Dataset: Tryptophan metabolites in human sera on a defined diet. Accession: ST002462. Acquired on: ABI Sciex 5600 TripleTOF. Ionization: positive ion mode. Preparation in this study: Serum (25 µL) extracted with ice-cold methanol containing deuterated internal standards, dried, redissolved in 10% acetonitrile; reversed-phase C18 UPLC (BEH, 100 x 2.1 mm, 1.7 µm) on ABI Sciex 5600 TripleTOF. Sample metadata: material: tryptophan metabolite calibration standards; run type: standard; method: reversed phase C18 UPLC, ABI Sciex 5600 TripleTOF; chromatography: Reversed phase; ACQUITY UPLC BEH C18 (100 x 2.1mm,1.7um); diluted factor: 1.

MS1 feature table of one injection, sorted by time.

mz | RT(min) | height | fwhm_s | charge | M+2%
59.053 | 13.00 | 5.0e1 | 16 | - | -
121.979 | 13.00 | 4.7e1 | 16 | - | -
261.141 | 13.03 | 6.3e1 | 18 | - | -
141.086 | 13.03 | 3.8e1 | 16 | - | -
72.085 | 13.03 | 3.2e1 | 14 | - | -
119.097 | 13.07 | 2.0e2 | 9 | - | -
281.172 | 13.07 | 1.6e2 | 12 | - | -
335.263 | 13.11 | 2.0e2 | 25 | - | -
135.094 | 13.11 | 1.6e2 | 18 | - | -
223.157 | 13.11 | 1.6e2 | 32 | - | -
121.039 | 13.11 | 1.5e2 | 12 | - | -
281.208 | 13.11 | 1.1e2 | 23 | - | -
135.130 | 13.11 | 9.0e1 | 23 | - | -
150.040 | 13.11 | 7.3e1 | 25 | - | -
141.996 | 13.11 | 6.8e1 | 23 | - | -
265.208 | 13.23 | 1.7e2 | 48 | - | -
329.272 | 13.23 | 1.5e2 | 18 | - | -
163.093 | 13.23 | 1.2e2 | 18 | - | -
170.114 | 13.23 | 9.4e1 | 25 | - | -
239.229 | 13.23 | 8.8e1 | 16 | - | -
151.093 | 13.23 | 8.1e1 | 14 | - | -
109.076 | 13.23 | 6.3e1 | 16 | - | -
253.174 | 13.26 | 1.8e2 | 30 | - | -
153.107 | 13.26 | 1.5e2 | 44 | - | -
269.170 | 13.26 | 1.5e2 | 37 | - | -
335.221 | 13.26 | 1.2e2 | 14 | - | -
365.241 | 13.26 | 1.0e2 | 18 | - | -
442.358 | 13.26 | 9.8e1 | 18 | - | -
193.104 | 13.26 | 9.0e1 | 16 | - | -
219.164 | 13.26 | 8.5e1 | 16 | - | -
185.174 | 13.26 | 7.5e1 | 41 | - | -
183.194 | 13.26 | 4.4e1 | 9 | - | -
125.106 | 13.30 | 1.6e2 | 28 | - | -
245.180 | 13.30 | 1.0e2 | 37 | - | -
92.044 | 13.30 | 9.2e1 | 11 | - | -
367.252 | 13.30 | 8.9e1 | 14 | - | -
149.106 | 13.30 | 8.7e1 | 16 | - | -
149.146 | 13.30 | 5.6e1 | 18 | - | -
99.959 | 13.34 | 1.4e2 | 21 | - | -
233.180 | 13.34 | 1.4e2 | 37 | - | -
277.173 | 13.34 | 1.3e2 | 9 | - | -
227.227 | 13.34 | 1.3e2 | 37 | - | -
191.201 | 13.34 | 1.1e2 | 25 | - | -
213.168 | 13.34 | 1.0e2 | 18 | - | -
203.076 | 13.34 | 1.0e2 | 28 | - | -
155.122 | 13.34 | 1.0e2 | 16 | - | -
372.151 | 13.34 | 1.0e2 | 23 | - | -
107.095 | 13.34 | 9.5e1 | 44 | - | -
105.079 | 13.34 | 8.7e1 | 30 | - | -
193.109 | 13.34 | 8.7e1 | 32 | - | -
178.142 | 13.34 | 7.7e1 | 39 | - | -
116.083 | 13.34 | 5.7e1 | 28 | - | -
138.140 | 13.34 | 5.6e1 | 30 | - | -
313.184 | 13.38 | 2.1e2 | 41 | - | -
193.144 | 13.38 | 2.0e2 | 28 | - | -
416.275 | 13.38 | 1.3e2 | 14 | - | -
199.192 | 13.38 | 1.2e2 | 39 | - | -
209.176 | 13.38 | 1.2e2 | 9 | - | -
127.089 | 13.38 | 8.9e1 | 21 | - | -
319.264 | 13.38 | 8.6e1 | 18 | - | -
184.907 | 13.38 | 8.3e1 | 14 | - | -
221.144 | 13.42 | 2.0e2 | 18 | - | -
221.178 | 13.42 | 2.0e2 | 37 | - | -
183.121 | 13.42 | 1.7e2 | 32 | - | -
323.190 | 13.42 | 1.5e2 | 16 | - | -
225.211 | 13.42 | 1.4e2 | 16 | - | -
263.193 | 13.42 | 1.3e2 | 23 | - | -
355.154 | 13.42 | 1.3e2 | 28 | - | -
305.246 | 13.42 | 1.3e2 | 23 | - | -
255.151 | 13.42 | 1.2e2 | 21 | - | -
443.388 | 13.42 | 1.1e2 | 23 | - | -
240.224 | 13.42 | 1.1e2 | 46 | - | -
327.185 | 13.42 | 1.0e2 | 18 | - | -
297.279 | 13.42 | 9.9e1 | 18 | - | -
158.098 | 13.42 | 9.2e1 | 18 | - | -
151.145 | 13.42 | 6.1e1 | 21 | - | -
197.137 | 13.46 | 2.0e2 | 28 | - | -
209.108 | 13.46 | 1.2e2 | 16 | - | -
291.229 | 13.49 | 1.5e2 | 37 | - | -
270.310 | 13.49 | 1.4e2 | 34 | - | -
268.137 | 13.49 | 1.4e2 | 30 | - | -
295.188 | 13.49 | 1.4e2 | 21 | - | -
351.349 | 13.49 | 1.3e2 | 23 | - | -
361.283 | 13.49 | 1.2e2 | 14 | - | -
132.078 | 13.49 | 1.1e2 | 28 | - | -
139.089 | 13.49 | 1.1e2 | 41 | - | -
166.008 | 13.49 | 1.0e2 | 37 | - | -
158.135 | 13.49 | 9.6e1 | 18 | - | -
116.155 | 13.49 | 7.7e1 | 34 | - | -
280.195 | 13.53 | 1.6e2 | 28 | - | -
371.217 | 13.53 | 1.3e2 | 23 | - | -
245.106 | 13.53 | 1.2e2 | 23 | - | -
153.070 | 13.53 | 7.2e1 | 25 | - | -
148.102 | 13.53 | 7.2e1 | 34 | - | -
52.009 | 13.53 | 5.8e1 | 34 | - | -
251.157 | 13.61 | 2.0e2 | 64 | - | -
229.232 | 13.61 | 1.3e2 | 34 | - | -
59.053 | 13.61 | 5.4e1 | 21 | - | -
295.262 | 13.65 | 2.2e2 | 21 | - | -
293.210 | 13.65 | 2.1e2 | 71 | - | -
307.189 | 13.65 | 1.8e2 | 46 | - | -
179.126 | 13.65 | 1.8e2 | 11 | - | -
267.153 | 13.65 | 1.7e2 | 28 | - | -
295.185 | 13.65 | 1.7e2 | 34 | - | -
167.053 | 13.65 | 1.6e2 | 16 | - | -
194.141 | 13.65 | 1.6e2 | 39 | - | -
293.244 | 13.65 | 1.5e2 | 32 | - | -
271.147 | 13.65 | 1.5e2 | 41 | - | -
269.208 | 13.65 | 1.5e2 | 34 | - | -
181.179 | 13.65 | 1.4e2 | 18 | - | -
355.116 | 13.65 | 1.3e2 | 28 | - | -
151.127 | 13.65 | 1.3e2 | 46 | - | -
121.113 | 13.65 | 1.3e2 | 28 | - | -
321.279 | 13.65 | 1.2e2 | 30 | - | -
197.141 | 13.65 | 1.2e2 | 14 | - | -
283.298 | 13.65 | 1.2e2 | 25 | - | -
255.261 | 13.65 | 1.2e2 | 18 | - | -
249.139 | 13.65 | 1.1e2 | 34 | - | -
182.980 | 13.65 | 1.1e2 | 14 | - | -
163.165 | 13.65 | 1.0e2 | 14 | - | -
223.139 | 13.65 | 1.0e2 | 12 | - | -
277.249 | 13.65 | 1.0e2 | 28 | - | -
111.127 | 13.65 | 8.9e1 | 55 | - | -
179.161 | 13.65 | 8.6e1 | 32 | - | -
214.112 | 13.65 | 8.2e1 | 18 | - | -
97.073 | 13.65 | 7.8e1 | 9 | - | -
207.125 | 13.65 | 6.7e1 | 14 | - | -
371.211 | 13.69 | 2.0e2 | 46 | - | -
213.134 | 13.69 | 1.9e2 | 25 | - | -
339.299 | 13.69 | 1.8e2 | 18 | - | -
371.363 | 13.69 | 1.8e2 | 39 | - | -
281.281 | 13.69 | 1.8e2 | 21 | - | -
373.320 | 13.69 | 1.8e2 | 41 | - | -
129.066 | 13.69 | 1.6e2 | 34 | - | -
267.190 | 13.69 | 1.4e2 | 9 | - | -
226.978 | 13.69 | 1.3e2 | 21 | - | -
113.142 | 13.69 | 1.2e2 | 14 | - | -
351.225 | 13.69 | 1.1e2 | 53 | - | -
325.243 | 13.69 | 8.7e1 | 32 | - | -
207.162 | 13.69 | 7.8e1 | 16 | - | -
197.176 | 13.72 | 1.8e2 | 12 | - | -
81.058 | 13.72 | 5.3e1 | 21 | - | -
313.181 | 13.76 | 1.9e2 | 37 | - | -
266.203 | 13.76 | 1.5e2 | 23 | - | -
489.423 | 13.76 | 1.5e2 | 34 | - | -
415.319 | 13.76 | 1.5e2 | 14 | - | -
398.277 | 13.80 | 1.3e2 | 14 | - | -
139.054 | 13.80 | 7.6e1 | 21 | - | -
195.197 | 13.84 | 1.3e2 | 34 | - | -
98.992 | 13.84 | 8.5e1 | 9 | - | -
116.153 | 13.84 | 6.8e1 | 21 | - | -
100.084 | 13.84 | 5.6e1 | 21 | - | -
301.177 | 13.88 | 1.8e2 | 21 | - | -
261.179 | 13.88 | 1.6e2 | 30 | - | -
223.135 | 13.88 | 6.5e1 | 11 | - | -
241.135 | 13.92 | 1.7e2 | 25 | - | -
442.354 | 13.92 | 1.5e2 | 11 | - | -
243.914 | 13.92 | 8.6e1 | 18 | - | -
137.111 | 13.92 | 7.9e1 | 34 | - | -
257.165 | 13.92 | 7.3e1 | 16 | - | -
279.160 | 13.92 | 6.7e1 | 11 | - | -
117.946 | 13.92 | 5.4e1 | 14 | - | -
301.181 | 13.99 | 1.8e2 | 16 | - | -
270.313 | 13.99 | 1.8e2 | 16 | - | -
327.221 | 13.99 | 1.7e2 | 28 | - | -
329.198 | 13.99 | 1.7e2 | 11 | - | -
351.346 | 13.99 | 1.3e2 | 21 | - | -
240.226 | 13.99 | 9.8e1 | 32 | - | -
209.140 | 13.99 | 9.2e1 | 34 | - | -
427.300 | 13.99 | 8.3e1 | 23 | - | -
367.258 | 13.99 | 7.7e1 | 32 | - | -
175.169 | 13.99 | 7.4e1 | 21 | - | -
115.087 | 13.99 | 6.1e1 | 25 | - | -
299.258 | 14.03 | 1.2e2 | 23 | - | -
183.120 | 14.03 | 5.5e1 | 21 | - | -
109.093 | 14.07 | 8.0e1 | 30 | - | -
161.031 | 14.07 | 5.8e1 | 39 | - | -
107.095 | 14.07 | 5.7e1 | 16 | - | -
277.173 | 14.11 | 1.3e2 | 41 | - | -
119.097 | 14.11 | 9.0e1 | 16 | - | -
213.136 | 14.15 | 1.9e2 | 23 | - | -
419.373 | 14.15 | 1.6e2 | 37 | - | -
271.146 | 14.15 | 1.1e2 | 25 | - | -
411.396 | 14.15 | 1.1e2 | 16 | - | -
186.242 | 14.15 | 1.0e2 | 14 | - | -
309.209 | 14.15 | 9.3e1 | 21 | - | -
295.156 | 14.15 | 8.1e1 | 21 | - | -
251.212 | 14.18 | 1.8e2 | 21 | - | -
351.295 | 14.18 | 1.2e2 | 14 | - | -
151.128 | 14.18 | 1.1e2 | 28 | - | -
241.177 | 14.18 | 9.8e1 | 23 | - | -
307.229 | 14.18 | 9.5e1 | 28 | - | -
178.140 | 14.18 | 9.1e1 | 14 | - | -
120.094 | 14.18 | 4.7e1 | 25 | - | -
273.201 | 14.22 | 2.0e2 | 25 | - | -
341.138 | 14.22 | 1.7e2 | 37 | - | -
211.193 | 14.22 | 1.5e2 | 71 | - | -
323.189 | 14.22 | 1.4e2 | 25 | - | -
196.127 | 14.22 | 1.2e2 | 25 | - | -
301.114 | 14.22 | 1.1e2 | 18 | - | -
